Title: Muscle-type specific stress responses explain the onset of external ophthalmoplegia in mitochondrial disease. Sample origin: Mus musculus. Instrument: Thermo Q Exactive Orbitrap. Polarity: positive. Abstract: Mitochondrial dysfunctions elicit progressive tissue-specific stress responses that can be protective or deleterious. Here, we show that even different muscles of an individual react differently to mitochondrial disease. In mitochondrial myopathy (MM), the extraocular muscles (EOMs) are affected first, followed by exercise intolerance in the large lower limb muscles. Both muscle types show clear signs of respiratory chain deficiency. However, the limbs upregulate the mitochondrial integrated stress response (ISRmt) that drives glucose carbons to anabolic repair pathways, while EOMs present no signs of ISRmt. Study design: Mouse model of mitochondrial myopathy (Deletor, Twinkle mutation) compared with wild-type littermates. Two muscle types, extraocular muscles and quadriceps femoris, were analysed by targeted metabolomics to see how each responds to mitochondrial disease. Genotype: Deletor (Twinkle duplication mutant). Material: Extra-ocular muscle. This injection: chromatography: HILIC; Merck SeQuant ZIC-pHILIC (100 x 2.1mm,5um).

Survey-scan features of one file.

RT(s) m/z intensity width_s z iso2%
514 307.044 1.4e6 29 1 10
514 248.095 1.7e5 14 - -
514 342.202 1.2e5 17 - -
514 201.112 1.2e5 19 - -
514 98.984 9.5e4 14 - -
514 400.244 9.3e4 19 - -
515 245.161 1.9e5 16 - -
515 246.096 1.5e5 33 - -
515 423.183 1.0e5 25 - -
516 83.060 2.4e6 15 - -
516 240.142 2.0e5 55 - -
516 279.159 1.2e5 42 - -
516 408.209 1.0e5 12 - -
516 251.139 9.6e4 15 - -
517 112.051 1.2e6 6 - -
517 218.114 5.7e5 19 - -
517 315.158 4.3e5 37 - -
517 236.149 2.6e5 19 - -
517 332.134 1.0e5 12 - -
519 200.103 1.0e5 21 - -
520 250.051 7.1e5 36 - -
520 292.175 3.3e5 16 - -
520 198.043 2.6e5 21 - -
520 188.092 2.2e5 14 - -
520 180.079 9.6e4 9 - -
520 188.038 9.3e4 12 - -
521 512.174 9.4e5 15 1 -
521 234.077 5.1e5 41 - -
521 220.118 4.6e5 15 - -
521 60.058 4.4e5 6 - -
521 59.049 1.3e5 8 - -
521 130.061 1.3e5 14 - -
522 348.170 1.3e5 14 - -
522 208.133 1.1e5 16 - -
522 246.134 9.4e4 22 - -
523 178.107 2.8e5 18 - -
523 456.183 1.3e5 21 - -
524 148.097 1.9e6 9 1 -
524 236.164 4.2e5 25 - -
524 188.128 3.1e5 18 - -
524 162.112 2.8e5 44 - -
526 266.075 6.3e5 18 - -
526 193.097 2.7e5 15 - -
526 302.146 2.6e5 16 - -
526 233.138 1.7e5 11 - -
526 217.155 1.2e5 13 - -
526 245.090 1.1e5 16 - -
526 107.070 9.5e4 26 - -
527 147.076 2.1e5 14 - -
527 184.170 2.0e5 33 - -
527 176.071 1.3e5 21 - -
527 391.284 9.4e4 44 - -
528 129.102 1.7e6 14 1 -
528 113.035 1.6e5 15 - -
528 215.128 1.4e5 18 - -
529 455.181 6.9e5 19 - -
529 222.113 3.7e5 63 - -
529 244.080 1.8e5 21 - -
529 189.123 1.4e5 13 - -
529 204.098 1.0e5 26 - -
530 148.097 1.7e6 15 - -
530 58.065 8.3e5 11 - -
530 282.049 7.1e5 18 1 8
530 265.138 3.3e5 15 - -
530 322.187 1.7e5 22 - -
530 229.167 1.4e5 12 - -
531 118.081 3.7e5 22 - -
531 138.066 2.5e5 60 - -
533 258.109 1.3e5 15 - -
533 385.255 1.0e5 14 - -
534 174.149 6.6e5 25 - -
534 204.087 6.6e5 25 - -
534 60.058 4.9e5 13 - -
534 222.097 4.5e5 25 - -
534 367.143 2.4e5 13 - -
534 203.139 2.3e5 15 - -
534 186.076 2.1e5 15 - -
534 212.087 2.1e5 23 - -
534 207.098 2.0e5 20 - -
534 139.073 1.7e5 15 - -
535 147.047 5.5e5 15 - -
535 244.129 5.2e5 27 - -
535 147.076 2.4e5 14 - -
535 55.054 2.1e5 6 - -
535 168.069 1.8e5 30 - -
535 70.065 1.4e5 55 - -
535 260.053 9.4e4 15 - -
536 134.081 2.8e5 23 - -
536 248.124 2.3e5 25 - -
536 267.059 1.6e5 11 - -
536 339.176 1.4e5 20 - -
537 164.074 7.3e5 14 - -
537 329.174 4.5e5 19 - -
537 196.080 1.9e5 15 - -
537 314.138 1.1e5 13 - -
538 159.113 5.1e5 13 - -
538 378.133 4.9e5 16 1 -
538 356.218 4.3e5 14 1 -
538 274.105 1.0e5 14 - -
538 374.214 9.7e4 13 - -
